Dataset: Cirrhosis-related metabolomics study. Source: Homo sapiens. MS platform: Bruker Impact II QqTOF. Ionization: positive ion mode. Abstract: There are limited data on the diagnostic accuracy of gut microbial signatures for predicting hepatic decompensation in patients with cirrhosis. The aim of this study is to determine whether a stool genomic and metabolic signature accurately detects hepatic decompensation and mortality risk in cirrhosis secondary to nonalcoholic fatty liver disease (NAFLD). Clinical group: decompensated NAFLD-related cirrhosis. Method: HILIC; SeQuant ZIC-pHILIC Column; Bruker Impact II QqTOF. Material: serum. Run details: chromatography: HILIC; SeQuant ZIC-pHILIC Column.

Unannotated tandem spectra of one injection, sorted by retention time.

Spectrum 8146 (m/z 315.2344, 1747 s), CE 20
91.0578		100

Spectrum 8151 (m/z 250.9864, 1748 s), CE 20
241.9938		92
223.9827		100
196.9707		85

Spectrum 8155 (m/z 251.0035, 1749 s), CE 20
241.9943		100
223.9820		58
196.9720		54

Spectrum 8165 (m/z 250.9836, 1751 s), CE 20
241.9927		100
223.9827		76
196.9709		59

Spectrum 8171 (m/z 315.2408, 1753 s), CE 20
315.2386		100
91.0586		61

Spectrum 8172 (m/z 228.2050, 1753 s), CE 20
95.0893		100
83.0891		40
81.0731		35

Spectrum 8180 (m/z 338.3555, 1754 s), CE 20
338.3485		100

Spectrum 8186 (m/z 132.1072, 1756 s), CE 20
73.0679		100

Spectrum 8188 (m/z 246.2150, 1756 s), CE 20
246.2134		100

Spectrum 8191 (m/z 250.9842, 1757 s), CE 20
241.9933		56
223.9825		100
196.9716		31

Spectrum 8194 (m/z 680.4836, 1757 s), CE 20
664.4750		50
663.4651		100
607.4040		18

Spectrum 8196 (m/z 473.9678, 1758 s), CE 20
473.9637		100

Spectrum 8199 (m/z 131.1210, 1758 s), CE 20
73.0685		100

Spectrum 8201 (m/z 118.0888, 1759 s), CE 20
72.0838		100

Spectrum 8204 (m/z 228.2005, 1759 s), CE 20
95.0888		100
81.0727		67

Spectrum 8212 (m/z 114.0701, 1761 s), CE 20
114.0702		100

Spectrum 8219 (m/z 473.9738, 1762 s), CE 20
473.9632		100

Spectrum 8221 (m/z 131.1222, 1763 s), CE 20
86.1002		46
73.0677		100

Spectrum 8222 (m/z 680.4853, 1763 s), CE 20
664.4655		50
663.4647		100
607.4053		19

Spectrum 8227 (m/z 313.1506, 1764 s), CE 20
311.2103		50
91.0581		100

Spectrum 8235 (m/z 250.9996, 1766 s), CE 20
241.9933		88
223.9825		100
196.9727		36

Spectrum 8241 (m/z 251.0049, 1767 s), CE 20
241.9928		100
223.9818		96
196.9718		64

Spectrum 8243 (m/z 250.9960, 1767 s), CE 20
250.9959		42
241.9936		93
223.9825		100
196.9716		71

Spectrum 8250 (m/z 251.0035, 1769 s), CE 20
241.9940		100
223.9831		100
196.9703		54

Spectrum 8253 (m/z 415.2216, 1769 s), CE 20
119.0909		100

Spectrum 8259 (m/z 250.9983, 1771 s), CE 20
250.9952		60
241.9930		81
223.9826		100
196.9724		62

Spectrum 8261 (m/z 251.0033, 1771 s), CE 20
241.9942		94
223.9840		100
196.9695		54

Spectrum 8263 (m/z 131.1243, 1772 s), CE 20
86.1001		49
73.0686		100

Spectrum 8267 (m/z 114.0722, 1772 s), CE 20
114.0719		100

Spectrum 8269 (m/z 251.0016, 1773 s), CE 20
241.9936		85
223.9819		100
196.9721		63

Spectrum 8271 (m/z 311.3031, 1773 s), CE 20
91.0584		100

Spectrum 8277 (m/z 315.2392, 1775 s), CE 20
315.2380		63
91.0580		100

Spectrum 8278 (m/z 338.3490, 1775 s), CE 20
338.3503		100

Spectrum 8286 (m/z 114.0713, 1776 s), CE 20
70.0685		100

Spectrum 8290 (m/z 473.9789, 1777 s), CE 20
464.9649		100

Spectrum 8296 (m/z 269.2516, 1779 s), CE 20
251.9893		21
250.9939		100
241.9939		32
223.9833		41

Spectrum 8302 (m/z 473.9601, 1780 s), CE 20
473.9665		100

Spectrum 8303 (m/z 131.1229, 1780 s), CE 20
73.0677		100

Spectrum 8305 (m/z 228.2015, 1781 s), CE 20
109.1058		91
95.0900		100
81.0747		65

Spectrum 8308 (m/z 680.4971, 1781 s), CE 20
664.4680		42
663.4628		100
607.4002		20
